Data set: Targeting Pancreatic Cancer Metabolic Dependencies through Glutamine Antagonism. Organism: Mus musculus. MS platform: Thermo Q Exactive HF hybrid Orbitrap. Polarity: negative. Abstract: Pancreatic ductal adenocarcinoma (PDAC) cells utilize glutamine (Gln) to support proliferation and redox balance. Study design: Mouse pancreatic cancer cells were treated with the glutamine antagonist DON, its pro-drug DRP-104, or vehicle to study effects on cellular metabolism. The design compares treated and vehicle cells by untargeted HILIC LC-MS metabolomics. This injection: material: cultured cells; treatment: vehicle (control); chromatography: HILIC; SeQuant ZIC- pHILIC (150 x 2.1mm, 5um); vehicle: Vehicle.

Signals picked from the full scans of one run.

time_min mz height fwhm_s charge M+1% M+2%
20.30 172.9149 4.5e4 8 - - -
20.30 127.9821 3.4e4 16 - - -
20.30 379.2050 2.8e4 20 - - -
20.32 205.0938 1.8e5 24 - - -
20.32 94.9626 1.1e5 16 - - -
20.32 303.0706 3.5e4 26 - - -
20.32 196.9284 2.6e4 12 - - -
20.34 245.0862 5.6e4 26 - - -
20.34 169.0974 5.0e4 78 - - -
20.36 170.0199 3.0e4 35 - - -
20.39 173.0626 2.8e4 33 - - -
20.41 114.9350 1.7e5 11 - - -
20.41 135.9701 3.5e4 10 - - -
20.43 238.8907 9.0e4 17 - - -
20.43 91.0051 5.2e4 25 - - -
20.43 311.0578 3.1e4 30 - - -
20.43 183.0673 2.8e4 28 - - -
20.47 158.9432 4.3e4 17 - - -
20.52 91.0056 4.5e4 7 - - -
20.54 114.9350 1.6e5 5 - - -
20.58 91.0364 4.9e4 24 - - -
20.58 172.9975 4.4e4 24 - - -
20.65 121.9487 2.8e4 7 - - -
20.67 94.9629 9.8e4 8 - - -
20.72 170.0200 3.1e4 16 - - -
20.72 121.9473 2.9e4 9 - - -
20.76 155.9459 4.7e4 52 - - -
20.81 166.0146 2.8e4 37 - - -
20.87 158.9431 6.8e4 85 - - -
20.87 128.0349 3.7e4 61 - - -
20.92 204.9123 3.5e4 86 - - -
21.01 125.8987 1.4e5 126 - - -
21.01 91.0367 4.9e4 7 - - -
21.01 172.9986 4.5e4 15 - - -
21.01 166.0922 2.7e4 15 - - -
21.03 80.9640 7.8e4 41 - - -
21.06 94.9955 3.8e4 11 - - -
21.08 167.0567 3.0e4 72 - - -
21.08 121.9486 2.8e4 25 - - -
21.10 91.0370 4.4e4 25 - - -
